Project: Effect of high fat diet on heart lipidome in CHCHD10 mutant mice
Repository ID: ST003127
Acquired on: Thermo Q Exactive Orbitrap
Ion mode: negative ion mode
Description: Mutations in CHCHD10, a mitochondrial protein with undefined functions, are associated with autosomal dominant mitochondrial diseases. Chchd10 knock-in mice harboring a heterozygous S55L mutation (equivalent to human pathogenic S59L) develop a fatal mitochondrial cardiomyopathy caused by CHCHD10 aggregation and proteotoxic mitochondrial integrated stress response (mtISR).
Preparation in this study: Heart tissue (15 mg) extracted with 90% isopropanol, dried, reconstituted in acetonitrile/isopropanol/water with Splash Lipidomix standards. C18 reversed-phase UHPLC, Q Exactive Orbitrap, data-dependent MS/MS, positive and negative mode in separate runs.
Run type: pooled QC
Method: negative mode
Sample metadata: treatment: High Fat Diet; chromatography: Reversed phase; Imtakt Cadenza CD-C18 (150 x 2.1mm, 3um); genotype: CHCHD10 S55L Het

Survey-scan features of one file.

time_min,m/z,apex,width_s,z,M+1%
20.86,916.6368,5.5e5,15,-,-
20.86,704.5611,4.5e5,7,1,35
20.86,915.6239,3.7e5,16,-,-
20.86,912.6706,3.0e5,13,1,73
20.86,968.6393,2.5e5,13,-,-
20.86,972.7406,1.9e5,12,1,64
20.86,650.9499,1.3e5,28,1,49
20.86,473.2823,1.3e5,24,-,-
20.86,979.5919,1.1e5,11,1,65
20.86,1018.5942,1.0e5,9,1,65
20.87,831.7253,3.1e5,8,1,62
20.87,889.6186,3.0e5,13,1,47
20.87,945.6390,1.7e5,12,1,94
20.87,895.6274,1.1e5,17,-,-
20.89,807.6108,6.4e5,10,1,27
20.89,1567.2483,2.7e5,13,1,90
20.89,840.6561,1.8e5,11,1,60
20.89,1165.7582,1.3e5,10,-,-
20.89,1518.2366,1.2e5,9,-,-
20.89,983.6115,9.4e4,14,-,-
20.89,906.6093,8.5e4,9,-,-
20.89,782.5994,6.0e5,14,-,-
20.89,792.5922,1.8e5,15,1,58
20.89,870.6653,1.7e5,10,1,61
20.89,798.5623,1.3e5,18,1,57
20.92,967.6346,4.8e5,14,-,-
20.92,894.6219,1.8e5,17,-,-
20.92,1035.6236,9.9e4,12,-,-
20.92,816.5900,8.8e4,5,-,-
20.93,917.6394,2.8e5,15,1,34
20.93,848.5807,2.6e5,11,1,45
20.93,1218.7908,1.1e5,17,-,-
20.93,680.5445,1.1e5,8,-,-
20.93,843.5896,8.7e4,12,-,-
20.93,886.6546,9.6e5,17,1,57
20.93,1163.7508,4.4e5,20,1,73
20.93,1241.7971,1.3e5,13,1,80
20.93,604.5261,9.8e4,7,1,50
20.93,969.6444,9.2e4,8,-,-
20.93,890.5517,8.6e4,9,-,-
20.95,629.5481,7.4e5,10,1,40
20.95,822.5650,3.4e5,11,1,50
20.95,984.6245,1.4e5,15,1,59
20.95,933.6287,9.1e4,11,1,72
20.97,1211.7484,3.9e5,16,1,69
20.97,839.5568,1.5e5,11,1,57
20.98,845.6568,2.0e5,4,-,-
21.00,769.6236,4.9e5,9,1,46
21.00,673.5737,3.7e5,14,1,44
21.00,1010.6398,9.0e4,13,1,54
21.02,1031.7325,2.7e5,12,1,61
21.02,1396.3483,1.6e5,8,1,105
21.02,750.5820,1.6e5,10,-,-
21.02,646.5555,1.6e5,13,1,41
21.02,1395.3471,1.1e5,8,-,-
21.02,1413.3394,1.1e5,6,1,91
21.02,1238.7658,1.0e5,18,-,-
21.02,810.5289,9.9e4,47,-,-
21.02,788.5469,9.5e4,22,1,38
21.04,798.6027,7.8e5,15,1,52
21.04,737.5950,3.0e5,14,1,45
21.04,1463.9591,2.2e5,22,1,93
21.04,692.5447,2.1e5,7,1,55
21.04,738.5351,1.8e5,8,1,39
21.04,725.6061,1.3e5,10,1,47
21.04,578.5509,1.2e5,8,1,49
21.04,866.5913,1.0e5,12,1,87
21.07,840.5751,4.6e5,10,1,74
21.07,848.6173,2.6e5,9,-,-
21.07,693.5788,2.2e5,23,-,-
21.07,858.5693,1.3e5,9,-,-
21.07,727.5842,9.1e4,8,-,-
21.08,656.5843,5.8e5,14,1,45
21.08,814.5586,5.6e5,10,1,38
21.08,743.6073,3.2e5,10,1,51
21.08,872.5794,2.9e5,8,1,51
21.08,831.5523,2.4e5,10,1,42
21.08,708.6158,1.9e5,11,1,49
21.08,908.5624,1.5e5,10,1,52
21.08,889.5694,1.2e5,11,-,-
21.08,835.5340,8.6e4,39,-,-
21.09,677.5899,2.1e5,17,1,27
21.09,824.5777,1.5e5,10,1,66
21.09,882.5454,1.1e5,8,-,-
21.09,835.5825,8.4e4,10,1,84
21.12,857.5668,2.3e5,10,-,-
21.12,907.6946,2.2e5,13,1,70
21.12,889.7441,1.4e5,9,1,55
21.12,896.6763,1.1e5,9,1,76
21.12,842.5813,1.1e5,11,-,-
21.12,830.5418,1.0e5,10,-,-
21.13,822.6027,8.6e5,9,1,53
21.13,1004.7264,4.7e5,9,1,67
21.13,653.5841,3.6e5,11,1,32
21.13,563.5509,3.1e5,10,1,41
21.13,876.6803,3.0e5,12,1,53
21.13,928.6810,2.1e5,9,1,25
21.13,750.6359,2.0e5,9,1,57
21.13,610.5085,1.7e5,7,-,-
21.13,875.7290,1.6e5,8,-,-
21.13,610.6021,1.4e5,4,-,-
21.13,721.5418,1.4e5,9,1,48
21.13,709.5513,1.3e5,10,-,-
21.13,703.5670,1.3e5,5,1,26
21.13,809.5678,1.2e5,10,-,-
21.13,794.6061,9.7e4,10,-,-
21.13,759.5475,9.6e4,6,-,-
21.13,1036.7512,8.2e4,8,-,-
21.15,640.5445,6.9e5,10,-,-
21.15,1180.7944,3.7e5,8,1,73
21.15,718.5620,1.4e5,9,-,-
21.15,865.5698,1.1e5,10,-,-
21.15,944.6665,1.1e5,9,-,-
21.15,995.6635,1.1e5,10,-,-
21.15,609.9508,9.5e4,10,-,-
21.16,792.5923,1.8e5,9,1,59
21.16,691.4639,1.1e5,11,-,-
21.16,808.6661,9.2e4,5,-,-
21.16,762.5090,8.6e4,7,-,-
21.18,871.6618,5.1e5,10,1,72
21.18,844.6461,5.0e5,10,-,-
21.18,922.6592,2.8e5,8,1,50
21.18,742.5762,2.3e5,11,1,39
21.18,679.5515,2.0e5,11,-,-
21.18,939.6819,1.1e5,19,1,76
21.18,918.6517,8.6e4,9,1,58
21.19,871.6939,9.2e5,10,1,51
21.19,763.6101,4.0e5,15,1,53
21.19,901.6631,3.3e5,11,1,46
21.19,850.6646,3.2e5,11,1,45
21.19,888.6820,1.3e5,10,1,48
21.19,764.5519,1.3e5,7,1,40
21.19,825.6200,1.2e5,10,-,-
21.19,969.6512,9.7e4,7,1,59
21.19,838.5581,9.2e4,28,-,-
21.19,1081.7484,8.8e4,13,1,79
21.19,716.5602,8.7e4,6,1,59
21.21,666.5610,8.4e4,24,-,-
21.23,877.7042,8.0e5,10,1,61
21.23,676.5889,4.5e5,17,-,-
21.23,789.6259,2.9e5,15,1,61
21.23,945.6876,9.8e4,12,-,-
21.23,823.6476,9.2e4,13,1,52
21.25,896.6432,5.8e5,10,1,78
21.25,856.6235,3.7e5,8,1,55
21.25,726.5816,2.1e5,10,1,39
21.25,782.6516,1.4e5,10,1,54
21.25,1050.6422,8.3e4,11,-,-
21.26,965.6373,8.3e4,9,-,-
21.28,903.6352,2.7e5,11,1,55
21.28,998.6416,1.7e5,10,1,47
21.28,975.6337,1.5e5,9,1,63
21.28,986.7554,1.2e5,9,1,56
21.28,959.6554,1.2e5,9,1,77
21.28,947.6447,1.1e5,7,1,68
21.28,971.6208,1.0e5,11,1,51
21.28,969.7375,9.3e4,11,-,-
21.30,930.6529,5.8e5,9,1,41
21.30,981.6517,5.2e5,11,1,56
21.30,785.6496,4.5e5,11,1,61
21.30,929.6374,2.0e5,12,-,-
21.30,920.6264,1.1e5,9,-,-
21.30,990.6012,9.4e4,8,-,-
21.30,997.6263,8.5e4,12,-,-
21.33,1165.7673,3.6e5,15,1,75
21.33,717.6004,2.1e5,8,1,43
21.33,922.6967,1.4e5,10,1,66
21.33,1049.6384,1.3e5,11,-,-
21.33,700.6107,1.3e5,9,1,42
21.33,875.6854,1.0e5,6,-,-
21.33,694.5813,9.7e4,14,-,-
21.33,1055.7340,8.8e4,11,1,75
21.34,885.5502,6.8e5,3,1,51
21.34,831.6084,3.9e5,7,-,-
21.34,783.6115,2.5e5,9,1,30
21.34,746.5159,2.1e5,3,-,-
21.34,706.5279,1.9e5,6,1,34
21.34,762.5083,1.3e5,5,1,61
21.34,878.5930,1.2e5,6,1,56
21.34,826.5616,1.2e5,3,-,-
21.34,748.5281,1.1e5,11,-,-
21.34,828.5779,1.0e5,9,-,-
21.34,764.5239,9.6e4,9,-,-
21.34,716.5971,8.7e4,11,-,-
21.34,768.5926,8.6e4,11,1,58
21.36,634.8819,3.4e5,21,-,-
21.36,610.5415,3.0e5,11,1,40
21.36,679.5082,2.2e5,5,1,50
21.36,265.1480,1.9e5,12,-,-
21.36,600.8968,8.6e4,15,-,-
21.36,898.5937,8.5e4,7,-,-
21.37,820.6461,9.7e5,8,1,46
21.37,893.6674,5.5e5,7,1,69
21.37,874.5957,3.9e5,8,1,45
21.37,297.1531,3.6e5,13,-,-
21.37,769.3529,2.9e5,5,1,34
21.37,655.5085,2.3e5,6,1,58
21.37,602.8920,2.1e5,18,1,40
21.37,633.8860,1.7e5,21,-,-
21.37,797.4127,1.6e5,8,1,39
21.37,682.5304,1.5e5,6,1,59
21.37,600.5129,1.4e5,11,-,-
21.37,771.3972,1.3e5,9,1,46
21.37,769.3960,1.1e5,9,-,-
21.37,768.3979,1.1e5,6,-,-
21.37,770.3975,9.3e4,9,-,-
21.37,629.4925,9.1e4,5,-,-
21.37,726.6275,9.0e4,13,-,-
21.38,1473.3659,1.0e5,8,-,-
21.38,796.4144,9.3e4,8,-,-
21.39,632.8866,1.7e5,15,-,-
21.39,1488.3566,1.7e5,7,1,81
21.39,1470.3680,1.5e5,7,-,-
21.39,900.6724,1.1e5,9,-,-
21.39,473.2828,1.1e5,11,-,-
21.39,1469.3673,1.0e5,8,-,-
21.39,962.6892,9.3e4,10,1,79
21.40,627.5320,2.6e5,11,-,-
21.40,891.5864,1.0e5,13,-,-
21.40,650.9505,9.8e4,24,1,54
21.40,713.6058,9.7e4,8,-,-
21.41,635.8825,1.7e5,22,-,-
21.41,896.6802,1.4e5,10,1,59
21.41,1058.7540,8.2e4,9,1,43
21.42,1487.3574,1.6e5,8,-,-
21.42,1471.3666,1.6e5,7,1,89
21.42,795.4129,1.1e5,9,-,-
21.42,601.8958,9.1e4,19,-,-
21.43,794.4132,1.1e5,8,-,-
21.43,1486.3565,1.0e5,8,-,-
21.43,888.6318,8.7e4,10,1,61
21.43,687.5901,1.3e5,9,1,44
21.43,636.8796,1.2e5,19,-,-
21.43,254.0647,8.7e4,18,-,-
21.43,791.4132,8.7e4,6,-,-
21.43,1195.7815,8.6e4,7,1,76
21.43,782.3712,8.2e4,6,-,-
21.44,1139.7526,1.7e5,9,1,71
21.44,875.6622,9.2e4,9,-,-
21.46,1213.7646,1.9e5,16,1,67
21.46,1057.7482,1.0e5,12,-,-
21.46,1173.7743,8.9e4,19,1,57
21.49,877.6153,9.7e4,6,-,-
21.50,690.5532,9.9e4,10,1,52
21.51,717.4320,1.3e5,8,1,45
21.51,786.6028,1.1e5,11,1,51
21.51,755.4068,1.0e5,4,-,-
21.51,932.7751,1.0e5,8,-,-
21.51,1031.7328,9.8e4,10,1,67
21.51,720.4798,9.1e4,7,1,62
21.52,1018.7420,6.1e5,8,1,63
21.52,737.4901,1.6e5,6,1,57
21.52,904.7445,1.6e5,9,1,52
21.52,876.6117,1.4e5,9,-,-
21.52,1223.1226,1.4e5,4,1,50
21.52,918.7607,1.2e5,8,1,69
21.52,596.5630,1.2e5,7,1,61
21.52,770.4484,1.1e5,7,1,73
21.52,767.4490,9.6e4,6,-,-
21.52,638.1471,8.6e4,8,-,-
21.52,768.4490,8.3e4,7,-,-
21.54,779.6519,3.0e5,8,1,46
21.54,1086.7290,1.5e5,8,-,-
21.54,757.6248,9.9e4,8,1,35
21.54,733.4956,9.4e4,5,-,-
21.54,1467.9796,8.8e4,14,-,-
21.55,706.5606,9.6e5,10,1,39
21.55,804.5827,5.5e5,11,1,62
21.55,759.5967,2.7e5,9,-,-
21.55,836.6165,1.6e5,7,1,45
21.55,670.5995,1.3e5,13,-,-
21.55,739.5725,9.1e4,6,-,-
21.55,886.7515,8.9e4,10,-,-
21.57,1033.7479,8.7e5,9,1,64
21.57,888.6707,7.2e5,12,-,-
21.57,644.5951,4.0e5,8,1,45
21.57,1217.7976,3.7e5,16,1,56
21.57,824.5801,3.2e5,8,1,46
21.57,1026.7547,9.5e4,7,-,-
21.57,956.7759,9.5e4,7,-,-
21.57,879.6459,9.1e4,11,-,-
21.58,798.5635,2.5e5,6,1,64
21.58,841.5697,1.6e5,8,-,-
21.58,830.6737,1.6e5,7,-,-
21.58,815.5531,1.5e5,5,-,-
21.58,873.6791,8.3e4,5,-,-
21.60,862.6560,7.6e5,10,1,53
21.60,885.7068,6.2e5,9,1,53
21.60,622.5780,1.9e5,9,-,-
21.60,1376.1819,1.2e5,5,1,64
21.60,1350.1663,1.2e5,7,1,80
21.60,953.6966,8.5e4,9,-,-
21.61,720.3709,1.5e5,9,1,48
21.63,618.5808,6.2e5,9,1,36
21.63,889.6731,3.8e5,11,1,38
21.63,938.6863,3.6e5,9,1,68
21.63,805.6698,1.8e5,9,-,-
21.63,891.6859,1.6e5,7,1,60
21.63,1219.8046,9.3e4,19,-,-
21.63,942.6862,9.2e4,3,-,-
21.63,912.7674,8.4e4,5,-,-
21.64,874.6998,6.7e5,8,1,60
21.64,1007.7325,6.1e5,10,1,66
21.64,847.6919,4.9e5,9,1,49
21.64,832.6081,2.9e5,36,-,-
21.64,623.5755,2.3e5,9,-,-
21.64,864.6643,1.5e5,9,1,47
21.64,794.5726,1.1e5,5,-,-
21.64,1480.2842,9.7e4,6,-,-
21.64,1573.2928,8.4e4,9,-,-
21.66,872.6391,6.2e5,13,1,56
21.66,763.5064,1.5e5,5,-,-
21.66,910.6614,1.4e5,9,-,-
21.66,780.5707,1.1e5,6,-,-
21.66,818.6274,8.3e4,13,-,-
21.67,1464.9631,8.3e4,15,-,-
21.68,806.6702,1.2e5,9,-,-
21.69,749.5882,7.3e5,8,1,58
21.69,945.6732,3.9e5,13,-,-
21.69,852.6635,3.7e5,11,1,32
21.69,943.6512,3.3e5,10,-,-
21.69,989.6501,2.1e5,9,1,58
21.69,874.6339,1.7e5,7,1,56
21.69,974.6727,1.6e5,10,-,-
21.69,760.6149,1.5e5,9,-,-
21.69,214.9255,1.4e5,9,-,-
21.69,834.6433,1.3e5,9,-,-
21.69,860.6256,1.3e5,5,-,-
21.69,1007.6228,1.0e5,7,1,63
21.69,1005.6194,9.7e4,8,-,-
21.69,1076.7710,8.8e4,9,1,83
21.69,1571.2845,8.2e4,6,-,-
21.69,1064.6563,8.2e4,11,-,-
21.70,799.6640,9.7e5,8,1,56
21.70,995.6666,6.0e5,12,1,64
21.70,917.6504,4.5e5,13,1,55
21.70,911.6610,2.7e5,10,1,52
21.70,1000.7706,2.3e5,10,1,57
21.70,1147.7805,1.8e5,9,1,74
21.70,1543.3847,1.3e5,4,1,113
21.70,1046.6292,9.8e4,12,1,89
21.70,686.5769,9.5e4,7,-,-
21.70,903.7186,9.3e4,9,-,-
21.70,1574.2980,9.3e4,3,-,-
21.72,944.6678,7.4e5,13,-,-
21.72,782.6072,5.7e5,19,-,-
21.72,973.6703,2.2e5,10,-,-
21.72,946.6750,1.5e5,11,-,-
21.72,1072.7593,1.3e5,7,1,64
21.72,1013.6592,1.2e5,14,1,35
21.72,826.5950,1.0e5,8,1,61
21.72,1463.9595,9.7e4,17,-,-
21.72,1011.6390,8.9e4,13,-,-
21.72,975.6698,8.2e4,9,-,-
21.73,801.6740,1.6e5,8,-,-
21.73,1063.6560,1.4e5,14,-,-
21.73,1004.6180,1.1e5,10,-,-
21.73,920.6515,9.3e4,10,-,-
21.75,759.6114,5.7e5,8,-,-
21.75,1052.7695,2.2e5,11,1,80
21.75,1002.6283,8.9e4,10,-,-
21.75,807.4253,8.2e4,6,-,-
21.75,914.6873,5.6e5,9,1,61
21.75,783.6111,2.5e5,20,-,-
21.75,934.6399,2.1e5,9,1,51
21.75,985.6362,1.3e5,14,-,-
21.75,1080.6424,9.4e4,11,1,54
21.75,1057.6356,9.4e4,10,-,-
21.77,1012.6564,2.4e5,14,-,-
21.77,961.6586,2.3e5,16,1,58
21.80,872.6843,4.4e5,8,1,52
21.81,700.6023,4.3e5,8,-,-
21.81,1057.7487,2.2e5,8,1,55
21.81,778.6182,1.1e5,9,1,48
21.81,827.6387,1.0e5,9,-,-
21.81,890.6754,8.5e4,6,-,-
21.85,1084.7686,9.0e4,11,-,-
21.86,640.5895,9.0e5,8,1,41
21.86,657.5804,4.9e5,8,1,44
21.86,784.6233,2.4e5,11,1,50
21.86,765.6257,2.4e5,9,1,56
21.86,791.6413,2.3e5,11,-,-
21.86,631.5659,8.7e4,6,-,-
21.87,701.6056,9.5e5,10,-,-
21.87,801.6224,3.4e5,9,1,26
21.87,674.5867,3.4e5,10,1,41
21.87,686.6220,1.2e5,10,-,-
21.87,774.6019,1.2e5,7,-,-
21.87,703.6103,1.0e5,11,-,-
21.89,800.6190,6.4e5,9,-,-
21.89,850.6337,5.0e5,8,1,56
21.89,702.6086,4.1e5,9,-,-
21.89,771.6397,2.6e5,8,1,55
21.89,676.5840,1.1e5,10,1,43
21.89,1083.7639,1.1e5,12,-,-
21.90,704.6208,4.2e5,9,1,45
21.90,721.6112,2.3e5,8,1,44
21.90,984.7431,1.4e5,8,1,73
21.91,766.5681,2.4e5,7,1,61
21.91,606.5819,1.8e5,7,1,48
